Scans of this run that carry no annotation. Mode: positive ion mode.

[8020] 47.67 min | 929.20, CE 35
m/z, Intensität
265.07, 7
510.83, 33
919.19, 100

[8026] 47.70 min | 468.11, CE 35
m/z, Intensität
303.07, 42
304.07, 86
305.07, 97
306.06, 100

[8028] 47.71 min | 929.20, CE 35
m/z, Intensität
592.84, 75
653.68, 100
781.32, 100
913.87, 60

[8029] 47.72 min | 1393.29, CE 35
m/z, Intensität
1335.79, 100

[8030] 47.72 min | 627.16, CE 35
m/z, Intensität
303.05, 66
465.05, 100
609.06, 9

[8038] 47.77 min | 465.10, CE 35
m/z, Intensität
303.04, 100

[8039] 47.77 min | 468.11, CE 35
m/z, Intensität
303.08, 40
304.09, 79
305.07, 100
306.05, 84

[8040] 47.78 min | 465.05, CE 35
m/z, Intensität
303.04, 100

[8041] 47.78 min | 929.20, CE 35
m/z, Intensität
352.80, 48
539.67, 97
564.49, 30
893.52, 100

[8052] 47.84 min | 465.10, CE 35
m/z, Intensität
303.04, 100

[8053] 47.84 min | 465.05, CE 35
m/z, Intensität
303.04, 100

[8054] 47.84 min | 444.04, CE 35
m/z, Intensität
315.03, 15
339.06, 100

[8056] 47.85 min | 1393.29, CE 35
m/z, Intensität
484.07, 19
1015.24, 9
1192.65, 100
1393.01, 17

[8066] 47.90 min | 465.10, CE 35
m/z, Intensität
303.03, 100

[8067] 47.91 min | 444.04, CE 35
m/z, Intensität
314.98, 17
339.08, 100

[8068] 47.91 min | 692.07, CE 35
m/z, Intensität
219.00, 14
275.13, 5
283.93, 8
339.05, 3
348.07, 16
348.94, 5
413.05, 100
460.03, 6
563.00, 79
617.02, 5
673.99, 4

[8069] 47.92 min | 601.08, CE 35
m/z, Intensität
204.02, 8
253.07, 7
259.03, 7
354.22, 11
438.48, 6
471.19, 5
487.20, 10
518.97, 42
535.83, 7
542.95, 10
545.31, 8
546.57, 6
551.95, 13
557.50, 6
560.01, 100
572.99, 11
582.58, 15
583.36, 13

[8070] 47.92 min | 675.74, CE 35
m/z, Intensität
211.12, 31
221.20, 11
382.22, 24
410.38, 15
417.12, 21
428.39, 11
443.81, 21
480.95, 56
489.10, 20
496.36, 14
513.23, 100
544.95, 11
559.39, 13
577.62, 16
584.28, 32
592.25, 14
631.31, 18
658.48, 42

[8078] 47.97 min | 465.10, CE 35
m/z, Intensität
303.18, 63
304.08, 100

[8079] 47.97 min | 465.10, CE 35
m/z, Intensität
303.10, 60
304.10, 80
305.07, 100

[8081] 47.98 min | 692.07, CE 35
m/z, Intensität
218.98, 17
274.17, 3
283.92, 8
339.07, 3
348.05, 12
349.08, 4
412.98, 100
459.91, 5
562.98, 85
616.98, 5

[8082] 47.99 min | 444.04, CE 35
m/z, Intensität
314.89, 20
339.03, 100

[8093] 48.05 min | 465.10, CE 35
m/z, Intensität
303.05, 55
304.05, 100

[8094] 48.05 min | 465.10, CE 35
m/z, Intensität
303.08, 46
304.10, 51
305.05, 100

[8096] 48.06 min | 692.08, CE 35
m/z, Intensität
219.07, 12
283.91, 8
348.14, 10
349.07, 5
412.97, 100
459.99, 5
563.02, 84
616.98, 5

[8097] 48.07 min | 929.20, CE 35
m/z, Intensität
414.26, 36
442.77, 100
457.43, 27
464.45, 25
519.06, 20
543.71, 34
645.32, 36
668.07, 54
807.29, 78
809.73, 40
900.76, 37

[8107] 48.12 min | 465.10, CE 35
m/z, Intensität
303.10, 100
304.08, 99

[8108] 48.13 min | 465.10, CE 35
m/z, Intensität
303.07, 55
304.07, 68
305.05, 100

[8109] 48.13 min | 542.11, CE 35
m/z, Intensität
257.18, 6
289.13, 11
320.89, 6
395.02, 15
412.99, 100
467.10, 14
524.04, 13

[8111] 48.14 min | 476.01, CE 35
m/z, Intensität
282.04, 6
346.90, 100
348.17, 24
401.02, 11

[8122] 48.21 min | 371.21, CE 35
m/z, Intensität
129.93, 8
157.90, 15
266.19, 12
268.18, 3
312.11, 100
353.14, 6
354.22, 39

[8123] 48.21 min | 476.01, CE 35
m/z, Intensität
219.06, 3
281.91, 4
346.94, 100
348.02, 20
400.99, 6

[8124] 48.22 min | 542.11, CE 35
m/z, Intensität
257.14, 7
289.11, 12
320.96, 3
394.99, 17
412.98, 100
467.08, 13
524.05, 13

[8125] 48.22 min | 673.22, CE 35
m/z, Intensität
244.01, 17
312.15, 24
323.22, 20
348.30, 23
460.42, 19
477.31, 67
493.65, 34
509.52, 15
511.50, 63
527.17, 25
576.33, 39
584.13, 20
585.03, 72
598.13, 44
610.90, 92
628.24, 21
645.72, 43
655.23, 100

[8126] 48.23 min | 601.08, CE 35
m/z, Intensität
265.20, 27
319.22, 27
390.32, 39
394.25, 37
419.14, 36
439.15, 41
472.41, 43
498.49, 100
502.96, 26
518.98, 39
525.98, 47
550.84, 29
560.25, 27
576.24, 23
577.51, 37
582.10, 69
583.34, 73
592.61, 29

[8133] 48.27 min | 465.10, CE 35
m/z, Intensität
303.04, 100

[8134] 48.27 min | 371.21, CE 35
m/z, Intensität
130.00, 8
158.05, 15
266.21, 11
268.19, 5
312.16, 100
353.18, 6
354.21, 36

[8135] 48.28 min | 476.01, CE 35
m/z, Intensität
161.86, 5
219.06, 3
281.99, 5
346.92, 100
348.10, 21
401.04, 8

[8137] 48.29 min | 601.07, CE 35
m/z, Intensität
295.47, 20
303.15, 23
319.04, 64
354.24, 15
385.08, 9
439.01, 61
466.26, 12
472.26, 50
502.96, 16
519.50, 12
525.77, 20
526.37, 40
536.89, 20
546.86, 17
557.32, 19
559.72, 100
583.14, 69
583.82, 24

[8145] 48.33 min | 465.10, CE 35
m/z, Intensität
303.05, 100

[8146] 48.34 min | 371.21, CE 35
m/z, Intensität
129.99, 7
158.06, 15
266.12, 13
268.10, 5
312.19, 100
353.15, 6
354.24, 32

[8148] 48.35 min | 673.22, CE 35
m/z, Intensität
203.26, 33
304.95, 29
421.39, 39
429.36, 60
448.64, 29
449.26, 33
462.42, 29
471.19, 32
476.33, 32
481.38, 68
543.70, 39
568.32, 29
613.04, 51
641.67, 38
643.69, 88
649.61, 68
654.80, 100
655.50, 74

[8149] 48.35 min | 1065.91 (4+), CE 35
m/z, Intensität
768.34, 15
832.47, 22
908.82, 36
917.03, 17
974.42, 20
1006.52, 10
1143.56, 24
1214.46, 100
1215.31, 19
1242.58, 13
1293.37, 13
1339.89, 33
1340.85, 11
1362.92, 71
1363.86, 15
1460.84, 31
1461.83, 16
1535.73, 15

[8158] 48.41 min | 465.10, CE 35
m/z, Intensität
303.05, 100

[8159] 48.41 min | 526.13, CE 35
m/z, Intensität
161.97, 8
169.90, 9
178.92, 53
197.89, 7
219.06, 6
233.21, 5
273.09, 43
291.02, 26
294.03, 6
308.11, 44
323.15, 18
397.03, 100
402.22, 3
420.18, 41
451.29, 12
452.18, 7
507.83, 4

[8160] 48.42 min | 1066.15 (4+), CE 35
m/z, Intensität
768.44, 13
809.84, 13
832.42, 20
908.94, 31
917.65, 13
974.52, 18
1040.10, 13
1143.28, 12
1143.97, 28
1214.34, 100
1215.36, 35
1339.74, 26
1340.61, 16
1362.84, 62
1364.02, 23
1460.65, 11
1461.43, 31
1535.77, 20

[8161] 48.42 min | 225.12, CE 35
m/z, Intensität
95.87, 10
129.98, 16
179.04, 14
207.99, 100

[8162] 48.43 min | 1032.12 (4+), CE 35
m/z, Intensität
535.01, 20
578.26, 30
637.31, 14
882.92, 39
955.27, 28
956.39, 81
981.81, 83
989.86, 54
1010.28, 22
1072.45, 40
1082.61, 39
1171.62, 16
1271.18, 100
1304.09, 35
1306.15, 34
1338.21, 24
1453.83, 50
1565.68, 21

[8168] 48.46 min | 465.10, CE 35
m/z, Intensität
303.08, 59
304.08, 100

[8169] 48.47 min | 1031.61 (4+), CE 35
m/z, Intensität
520.38, 58
559.60, 73
575.46, 56
602.44, 40
860.51, 34
874.41, 53
918.58, 93
954.13, 33
960.99, 43
975.79, 18
1000.78, 51
1018.03, 36
1043.31, 31
1054.88, 32
1131.41, 40
1139.71, 100
1340.03, 24
1411.74, 19

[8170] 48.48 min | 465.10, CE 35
m/z, Intensität
303.04, 51
304.11, 45
305.08, 100

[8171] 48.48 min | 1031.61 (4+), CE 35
m/z, Intensität
521.92, 35
595.36, 25
613.20, 33
708.48, 62
791.51, 14
940.32, 100
974.75, 82
989.08, 54
996.96, 14
1013.95, 41
1015.38, 41
1198.50, 21
1306.52, 27
1736.94, 37

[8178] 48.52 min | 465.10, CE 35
m/z, Intensität
303.04, 69
304.05, 100

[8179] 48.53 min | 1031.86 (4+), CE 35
m/z, Intensität
508.49, 53
728.24, 12
733.28, 24
753.47, 13
757.32, 22
762.64, 11
824.94, 69
965.65, 15
987.67, 15
988.75, 25
1014.35, 40
1213.01, 100
1230.81, 61
1250.52, 15
1252.55, 21
1453.55, 24
1607.84, 38

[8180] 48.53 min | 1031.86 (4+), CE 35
m/z, Intensität
367.37, 15
708.15, 20
752.54, 69
835.57, 20
847.53, 100
860.80, 57
974.21, 52
995.07, 57
1217.78, 52

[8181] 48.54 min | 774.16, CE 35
m/z, Intensität
626.98, 6
644.11, 4
756.02, 100

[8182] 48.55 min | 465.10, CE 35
m/z, Intensität
303.04, 44
304.08, 46
305.07, 100

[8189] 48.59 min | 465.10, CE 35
m/z, Intensität
303.07, 87
304.05, 100

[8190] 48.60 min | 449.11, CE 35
m/z, Intensität
287.03, 100

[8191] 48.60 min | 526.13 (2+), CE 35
m/z, Intensität
161.90, 13
169.91, 10
179.01, 61
188.18, 5
197.79, 4
218.96, 7
273.06, 43
290.88, 33
293.78, 5
308.10, 57
323.05, 18
345.22, 13
361.31, 4
396.95, 100
420.18, 41
451.11, 8
481.63, 5
507.43, 10

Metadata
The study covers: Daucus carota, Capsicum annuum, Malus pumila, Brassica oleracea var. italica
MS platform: LTQ-FT (Thermo Fisher Scientific)
Run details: tissue: peeled bulb; organism: Allium cepa; isolate: KDRI2022_SE62_KP012
Dataset: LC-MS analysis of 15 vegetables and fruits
